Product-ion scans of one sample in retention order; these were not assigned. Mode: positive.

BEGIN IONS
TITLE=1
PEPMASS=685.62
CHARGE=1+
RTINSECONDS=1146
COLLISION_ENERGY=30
53.65 47
62.99 42
63.01 45
65.55 48
68.24 45
68.29 46
71.11 44
71.14 51
74.19 43
74.20 52
79.23 45
125.78 49
222.39 100
222.40 95
END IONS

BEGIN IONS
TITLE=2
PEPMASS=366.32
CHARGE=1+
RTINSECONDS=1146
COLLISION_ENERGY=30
60.45 48
62.89 55
62.96 53
66.81 50
67.14 53
68.10 54
83.19 56
139.74 48
165.33 49
225.16 100
225.17 52
277.05 46
298.62 48
353.00 52
END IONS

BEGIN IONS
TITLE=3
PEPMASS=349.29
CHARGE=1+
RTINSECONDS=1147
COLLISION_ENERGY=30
51.86 25
68.10 32
68.30 30
71.11 24
80.61 26
113.38 29
188.05 24
209.52 26
221.55 50
221.56 100
240.62 30
289.39 27
301.49 59
308.58 31
END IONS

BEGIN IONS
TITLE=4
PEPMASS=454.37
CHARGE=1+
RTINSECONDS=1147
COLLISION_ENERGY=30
61.00 18
68.87 20
72.83 19
74.79 21
89.41 18
109.05 18
210.71 21
221.54 100
221.56 29
226.14 18
248.53 26
301.49 28
378.55 19
429.89 23
END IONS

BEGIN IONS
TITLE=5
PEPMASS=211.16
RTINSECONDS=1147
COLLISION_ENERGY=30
50.20 75
54.35 80
59.47 77
65.54 71
65.67 70
65.89 73
93.64 86
101.76 78
102.13 95
110.91 89
130.05 83
154.35 90
192.74 100
200.00 82
END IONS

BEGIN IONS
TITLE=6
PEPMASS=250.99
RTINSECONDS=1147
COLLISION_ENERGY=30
58.80 17
62.92 19
65.39 17
70.96 17
77.19 16
88.49 18
90.07 16
103.35 19
104.51 17
129.64 17
146.69 18
158.33 16
185.48 17
221.57 100
END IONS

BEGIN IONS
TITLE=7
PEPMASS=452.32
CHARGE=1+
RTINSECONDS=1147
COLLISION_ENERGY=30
53.52 21
63.46 23
66.02 20
68.78 24
71.59 21
78.00 23
84.21 25
88.65 21
93.56 20
161.16 24
221.55 51
221.57 100
301.49 33
306.73 26
END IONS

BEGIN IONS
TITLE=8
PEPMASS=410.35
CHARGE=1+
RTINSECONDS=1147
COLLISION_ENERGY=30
65.53 22
66.44 25
68.23 22
68.38 24
74.24 22
74.30 22
79.85 23
83.98 24
147.61 24
149.71 25
220.81 62
220.82 100
301.49 55
357.27 23
END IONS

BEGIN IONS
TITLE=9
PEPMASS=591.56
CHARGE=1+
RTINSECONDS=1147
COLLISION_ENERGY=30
55.82 24
62.88 32
62.90 24
62.92 24
68.12 28
71.00 25
71.03 25
80.20 27
80.82 26
170.22 25
223.24 100
301.49 33
524.61 25
555.97 26
END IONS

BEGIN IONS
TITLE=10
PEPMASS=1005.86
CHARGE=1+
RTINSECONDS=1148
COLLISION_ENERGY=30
74.61 31
74.61 30
86.50 29
91.06 31
154.19 31
194.52 33
301.47 57
301.49 100
317.61 32
348.26 35
418.00 32
538.18 35
559.33 32
731.71 33
END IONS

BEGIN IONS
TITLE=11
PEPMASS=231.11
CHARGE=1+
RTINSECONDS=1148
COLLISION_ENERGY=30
52.78 40
54.66 40
56.07 39
56.11 38
56.70 43
62.93 38
70.30 45
75.11 47
77.39 42
102.85 42
118.01 45
139.29 39
151.51 42
224.56 100
END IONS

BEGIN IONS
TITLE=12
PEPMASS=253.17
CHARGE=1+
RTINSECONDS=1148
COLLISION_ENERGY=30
56.07 33
62.79 36
65.41 35
68.07 33
68.09 32
68.12 32
70.99 36
70.99 32
70.99 38
70.99 35
77.27 36
111.45 33
133.92 32
223.14 100
END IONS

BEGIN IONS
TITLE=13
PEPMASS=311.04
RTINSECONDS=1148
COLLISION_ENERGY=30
58.76 30
61.04 31
66.01 44
68.74 32
68.74 40
85.56 29
105.35 31
129.63 28
149.50 29
150.24 33
178.07 28
223.13 33
223.14 100
301.49 39
END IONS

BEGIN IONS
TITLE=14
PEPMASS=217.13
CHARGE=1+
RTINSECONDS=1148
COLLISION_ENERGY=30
62.92 100
87.45 88
88.51 98
89.67 81
90.50 76
90.71 74
115.15 75
116.89 83
118.72 78
130.42 81
194.59 85
204.26 72
END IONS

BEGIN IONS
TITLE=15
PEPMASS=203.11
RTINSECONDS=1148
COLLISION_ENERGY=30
54.73 66
65.48 60
68.18 100
68.20 59
71.04 64
71.05 59
71.34 63
73.98 69
74.04 59
95.94 52
106.31 57
146.47 64
154.51 70
169.12 70
END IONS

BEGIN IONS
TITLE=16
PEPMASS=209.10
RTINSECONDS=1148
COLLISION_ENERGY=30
53.54 93
60.02 85
60.39 86
62.74 93
65.31 96
70.86 84
70.90 90
73.55 95
91.58 87
97.17 91
102.03 93
133.71 95
139.29 92
177.86 100
END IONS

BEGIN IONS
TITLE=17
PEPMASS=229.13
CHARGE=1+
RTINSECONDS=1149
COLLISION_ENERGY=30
51.73 77
57.50 73
59.37 73
63.57 77
63.85 80
76.32 76
103.47 70
103.64 71
133.44 74
158.75 83
192.60 72
224.81 97
224.82 100
END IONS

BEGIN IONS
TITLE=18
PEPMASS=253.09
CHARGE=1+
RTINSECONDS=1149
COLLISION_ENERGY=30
65.38 38
65.49 35
66.63 33
77.24 33
77.44 34
107.65 32
108.58 32
133.66 32
148.08 34
187.04 46
215.14 33
216.22 36
222.98 100
246.41 33
END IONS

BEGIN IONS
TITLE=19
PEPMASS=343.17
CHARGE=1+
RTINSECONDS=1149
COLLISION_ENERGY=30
55.52 38
62.70 47
67.92 43
68.07 50
84.19 38
102.10 40
113.08 38
120.95 43
125.17 39
144.94 42
165.42 41
181.48 41
225.66 100
296.32 41
END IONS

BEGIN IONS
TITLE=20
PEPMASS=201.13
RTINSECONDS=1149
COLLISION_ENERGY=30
52.52 100
63.32 83
63.41 81
68.65 86
68.69 77
73.77 95
103.35 82
134.58 90
171.52 84
198.75 89
END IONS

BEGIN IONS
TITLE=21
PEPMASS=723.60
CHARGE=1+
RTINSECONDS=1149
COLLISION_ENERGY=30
54.04 56
54.85 55
60.55 56
68.14 66
77.49 60
83.67 60
92.86 67
93.66 57
98.94 56
259.16 73
301.48 100
397.50 66
435.35 73
651.40 69
END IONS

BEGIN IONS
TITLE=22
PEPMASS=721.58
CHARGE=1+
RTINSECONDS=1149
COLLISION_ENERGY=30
62.85 58
62.90 51
65.45 47
86.17 49
99.62 51
102.70 59
216.94 49
224.34 50
301.48 55
301.50 100
379.23 47
646.10 53
693.67 47
716.73 56
END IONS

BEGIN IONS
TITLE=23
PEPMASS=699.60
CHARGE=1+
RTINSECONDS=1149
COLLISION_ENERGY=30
50.15 52
63.73 58
68.20 67
71.06 51
80.72 55
138.88 54
167.59 52
225.24 100
225.25 69
306.22 53
343.39 59
350.39 59
538.11 54
637.22 60
END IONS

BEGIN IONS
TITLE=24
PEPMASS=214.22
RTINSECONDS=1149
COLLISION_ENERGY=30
55.40 71
60.25 96
68.70 85
68.78 100
72.08 80
93.56 75
107.73 75
108.57 84
108.59 78
116.63 83
END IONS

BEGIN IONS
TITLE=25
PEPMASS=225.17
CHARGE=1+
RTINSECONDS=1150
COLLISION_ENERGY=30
58.11 58
65.40 58
65.43 63
68.11 75
68.13 68
70.91 62
77.31 59
84.49 56
90.58 53
139.09 65
146.22 57
166.99 57
225.39 100
225.41 80
END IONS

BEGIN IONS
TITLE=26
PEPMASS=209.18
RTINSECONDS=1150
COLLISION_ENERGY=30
58.21 52
65.39 100
65.45 64
70.96 57
77.26 57
77.35 54
102.09 72
102.64 53
106.66 56
108.40 52
132.28 59
133.84 55
175.15 57
205.86 54
END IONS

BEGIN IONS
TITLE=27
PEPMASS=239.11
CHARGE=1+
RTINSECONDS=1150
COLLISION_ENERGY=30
60.45 33
62.85 31
65.42 30
81.73 37
83.58 32
84.56 30
85.96 32
111.85 36
114.49 31
115.25 39
143.68 32
150.11 40
205.77 38
222.75 100
END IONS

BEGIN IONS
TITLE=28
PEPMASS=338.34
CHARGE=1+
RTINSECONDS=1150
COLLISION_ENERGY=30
63.11 49
65.40 50
65.46 45
68.06 52
93.59 47
95.61 44
95.94 47
97.28 43
124.40 48
125.65 49
153.11 45
198.09 46
206.32 52
225.53 100
END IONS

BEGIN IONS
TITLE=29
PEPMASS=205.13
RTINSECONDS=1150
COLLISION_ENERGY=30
55.55 76
58.69 85
58.75 77
60.38 80
62.70 91
66.48 83
77.08 100
88.43 81
88.43 87
91.07 93
102.55 77
114.29 92
130.93 87
153.67 82
END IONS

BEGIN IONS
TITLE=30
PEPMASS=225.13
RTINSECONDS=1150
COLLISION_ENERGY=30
54.47 70
56.72 72
60.87 74
68.01 100
68.01 90
69.58 81
77.08 85
80.65 77
83.31 77
90.92 74
111.89 95
160.05 77
184.80 84
204.61 74
END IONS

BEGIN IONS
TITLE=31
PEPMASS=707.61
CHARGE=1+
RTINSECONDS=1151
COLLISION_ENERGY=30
53.66 30
63.61 34
65.34 31
68.09 50
68.16 37
71.13 37
75.96 34
87.19 32
94.00 36
224.42 100
355.85 36
479.42 42
701.52 45
END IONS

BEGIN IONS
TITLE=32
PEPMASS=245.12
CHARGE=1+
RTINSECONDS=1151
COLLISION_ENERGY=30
62.22 38
66.49 31
68.12 30
71.08 35
77.19 36
78.37 32
84.57 37
86.25 31
103.58 33
141.18 31
161.73 32
163.88 32
219.33 38
224.93 100
END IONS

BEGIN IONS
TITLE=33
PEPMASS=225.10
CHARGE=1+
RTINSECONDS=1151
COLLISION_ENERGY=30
52.70 25
55.36 27
63.42 28
65.34 25
65.40 28
65.40 25
68.16 30
92.74 26
101.00 30
137.31 33
141.24 30
149.78 26
206.93 27
222.33 100
END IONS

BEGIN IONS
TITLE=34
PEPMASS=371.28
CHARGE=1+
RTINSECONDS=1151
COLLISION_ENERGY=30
51.22 54
62.71 60
62.77 69
65.23 60
65.35 54
89.17 54
91.65 57
137.62 61
182.81 54
207.28 55
207.50 56
225.62 100
225.64 89
301.49 79
END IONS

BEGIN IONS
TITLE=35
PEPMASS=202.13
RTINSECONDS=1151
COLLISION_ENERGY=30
53.06 79
58.71 89
60.56 78
60.99 92
68.79 91
71.60 100
71.62 87
98.11 87
104.59 86
127.14 88
144.05 86
156.90 91
END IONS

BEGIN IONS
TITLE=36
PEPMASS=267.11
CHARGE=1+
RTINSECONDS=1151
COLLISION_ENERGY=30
65.55 28
68.22 30
71.08 35
71.09 35
71.11 28
74.03 29
80.54 27
108.46 26
142.96 38
160.31 26
185.88 27
201.73 27
217.40 27
223.84 100
END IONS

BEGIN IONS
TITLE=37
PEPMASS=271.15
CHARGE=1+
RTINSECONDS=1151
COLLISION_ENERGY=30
52.79 21
62.92 25
67.20 21
89.68 24
101.10 22
119.22 24
135.35 23
222.90 100
END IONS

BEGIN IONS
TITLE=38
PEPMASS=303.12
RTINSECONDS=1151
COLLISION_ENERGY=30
60.96 27
62.78 25
65.43 26
68.18 29
84.74 26
102.03 25
113.14 25
129.74 25
130.79 26
146.69 27
221.09 81
221.10 100
224.07 27
301.49 55
END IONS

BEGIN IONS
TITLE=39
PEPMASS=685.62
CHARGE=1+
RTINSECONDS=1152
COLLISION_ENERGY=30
71.13 19
74.15 21
77.44 21
78.91 20
84.63 18
148.82 19
198.85 18
215.89 19
221.95 100
301.48 32
324.29 19
338.43 18
362.33 22
390.89 20
END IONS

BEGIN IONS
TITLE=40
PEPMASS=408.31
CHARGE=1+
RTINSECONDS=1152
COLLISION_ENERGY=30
50.73 22
62.93 25
62.97 20
63.06 26
66.10 24
66.81 26
71.17 22
73.98 20
80.81 20
123.34 23
150.31 23
207.89 22
248.18 26
301.49 100
END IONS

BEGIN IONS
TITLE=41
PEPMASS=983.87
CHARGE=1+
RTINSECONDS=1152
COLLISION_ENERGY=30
74.23 12
135.19 14
180.06 15
209.02 15
220.72 100
287.11 13
301.48 22
301.50 25
332.08 14
332.37 12
392.43 12
674.58 13
696.60 14
793.68 15
END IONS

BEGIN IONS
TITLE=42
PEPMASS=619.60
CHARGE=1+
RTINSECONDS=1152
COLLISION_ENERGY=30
65.31 34
65.35 33
68.02 46
70.60 33
70.84 35
77.21 33
119.90 33
145.06 31
145.93 31
207.88 35
224.05 100
257.54 33
469.89 33
519.96 35
END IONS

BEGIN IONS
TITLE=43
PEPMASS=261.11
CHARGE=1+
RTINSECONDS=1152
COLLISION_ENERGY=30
50.86 34
51.44 32
57.70 29
66.15 29
68.56 39
71.43 31
82.41 36
113.75 32
129.78 39
141.01 30
224.04 100
258.61 36
END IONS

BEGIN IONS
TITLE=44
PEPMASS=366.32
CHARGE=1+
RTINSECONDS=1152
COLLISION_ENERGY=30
58.19 45
62.67 45
62.83 48
62.86 45
65.37 47
70.92 69
77.22 45
77.34 45
77.43 47
81.72 54
159.12 44
225.15 100
225.17 75
327.26 52
END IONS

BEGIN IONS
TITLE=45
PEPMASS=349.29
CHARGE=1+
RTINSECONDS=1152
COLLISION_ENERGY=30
52.82 45
53.58 45
65.34 46
74.35 46
77.04 44
83.57 46
87.80 47
112.35 44
134.90 43
188.02 45
224.69 100
239.26 43
253.90 47
308.57 44
END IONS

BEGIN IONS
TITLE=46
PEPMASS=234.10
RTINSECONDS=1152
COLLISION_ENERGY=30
65.92 63
65.98 48
68.74 51
78.31 49
81.39 59
89.17 52
89.34 53
90.64 49
102.28 50
111.50 57
135.19 52
168.04 52
197.49 49
224.68 100
END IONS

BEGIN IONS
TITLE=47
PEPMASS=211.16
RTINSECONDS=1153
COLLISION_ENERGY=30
62.39 85
62.88 75
62.95 96
65.11 79
65.40 86
65.49 100
74.12 88
74.12 91
101.05 90
104.47 98
108.18 98
177.56 88
END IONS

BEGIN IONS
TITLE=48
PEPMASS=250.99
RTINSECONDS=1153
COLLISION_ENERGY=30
57.24 21
61.51 22
62.43 20
62.97 21
63.16 20
65.44 21
77.30 22
77.38 21
130.97 21
132.02 20
155.36 20
220.92 100
220.94 40
230.65 24
END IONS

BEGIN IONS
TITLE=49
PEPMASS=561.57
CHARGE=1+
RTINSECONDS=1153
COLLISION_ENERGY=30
66.12 19
73.76 18
78.05 20
133.55 18
134.76 18
149.44 17
185.41 18
220.91 43
220.92 100
220.94 18
291.22 18
301.49 40
349.28 17
352.92 17
END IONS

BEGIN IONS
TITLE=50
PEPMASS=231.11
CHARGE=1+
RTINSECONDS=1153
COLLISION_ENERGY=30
60.28 25
65.49 29
65.49 28
77.28 30
77.39 32
77.69 28
102.95 28
122.20 26
127.17 29
147.80 29
162.27 33
186.14 33
221.93 100
221.94 54
END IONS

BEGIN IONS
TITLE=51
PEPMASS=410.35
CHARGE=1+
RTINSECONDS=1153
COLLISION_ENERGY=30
59.19 21
60.61 22
62.41 24
67.24 24
113.32 25
149.39 22
204.89 25
206.61 26
215.50 26
220.80 66
220.82 100
250.74 23
301.48 44
368.21 26
END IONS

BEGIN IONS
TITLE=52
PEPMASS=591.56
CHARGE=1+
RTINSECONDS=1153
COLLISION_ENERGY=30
65.37 26
73.90 23
77.15 29
83.05 29
84.51 26
97.03 25
100.21 27
124.90 26
205.47 26
223.24 100
254.65 24
302.61 25
322.05 24
390.13 25
END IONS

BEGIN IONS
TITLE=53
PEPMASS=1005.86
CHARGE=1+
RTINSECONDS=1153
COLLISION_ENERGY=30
86.99 29
154.21 31
170.45 30
197.12 35
198.74 38
199.00 30
203.50 32
219.93 35
301.48 37
301.49 100
379.53 33
518.11 30
697.90 31
715.87 43
END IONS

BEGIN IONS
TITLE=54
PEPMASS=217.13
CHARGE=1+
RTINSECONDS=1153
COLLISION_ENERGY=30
56.62 79
62.79 82
65.41 89
65.42 100
68.12 86
74.04 80
92.80 86
98.65 81
108.64 83
128.72 87
145.68 85
179.10 88
187.72 88
202.17 92
END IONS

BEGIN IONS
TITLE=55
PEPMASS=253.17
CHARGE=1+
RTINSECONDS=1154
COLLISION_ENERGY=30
65.45 21
68.11 25
68.22 23
70.97 26
77.33 21
92.99 19
94.02 21
110.91 25
142.59 22
147.69 25
170.38 27
180.05 25
197.73 22
221.55 100
END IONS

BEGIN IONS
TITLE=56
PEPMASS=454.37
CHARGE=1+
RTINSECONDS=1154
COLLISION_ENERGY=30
51.90 57
65.35 61
65.39 60
75.96 57
77.27 58
102.47 61
117.37 60
223.14 100
223.15 94
232.89 58
285.30 63
301.49 89
332.38 73
393.35 60
END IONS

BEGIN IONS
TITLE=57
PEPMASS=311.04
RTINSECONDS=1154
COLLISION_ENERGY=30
63.40 55
63.46 50
65.95 50
65.98 47
98.39 51
101.29 46
103.78 51
117.03 49
133.95 49
134.76 47
223.13 100
223.14 99
244.00 51
301.49 69
END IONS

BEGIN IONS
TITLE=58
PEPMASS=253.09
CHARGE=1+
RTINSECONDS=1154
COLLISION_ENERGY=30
51.44 52
58.72 53
64.99 47
65.38 47
68.09 58
70.95 62
76.92 50
80.78 50
91.78 47
106.81 45
133.76 56
155.93 51
225.60 100
249.44 49
END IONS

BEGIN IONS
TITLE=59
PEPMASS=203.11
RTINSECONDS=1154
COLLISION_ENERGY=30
68.14 89
68.15 68
68.20 73
71.08 100
74.13 88
84.45 69
85.65 71
87.38 66
94.25 71
102.10 68
102.25 73
127.17 70
150.54 86
185.57 70
END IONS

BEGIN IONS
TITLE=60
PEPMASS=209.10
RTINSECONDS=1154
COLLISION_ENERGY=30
51.13 82
55.99 76
56.34 84
62.80 76
62.92 67
64.68 72
65.41 77
65.44 70
68.03 100
90.10 76
102.10 85
104.19 85
154.69 75
173.46 84
END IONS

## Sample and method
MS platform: Thermo Q Exactive HF-X Orbitrap
Run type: pooled QC
Method: reversed phase C30, polarity switching
This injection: material: Blood (plasma); sec fraction: QC Pool; sample source: Plasma VLDL Fraction; chromatography: Reversed phase; Thermo Accucore C30 (150 x 2.1 mm, 2.6 µm)
Study: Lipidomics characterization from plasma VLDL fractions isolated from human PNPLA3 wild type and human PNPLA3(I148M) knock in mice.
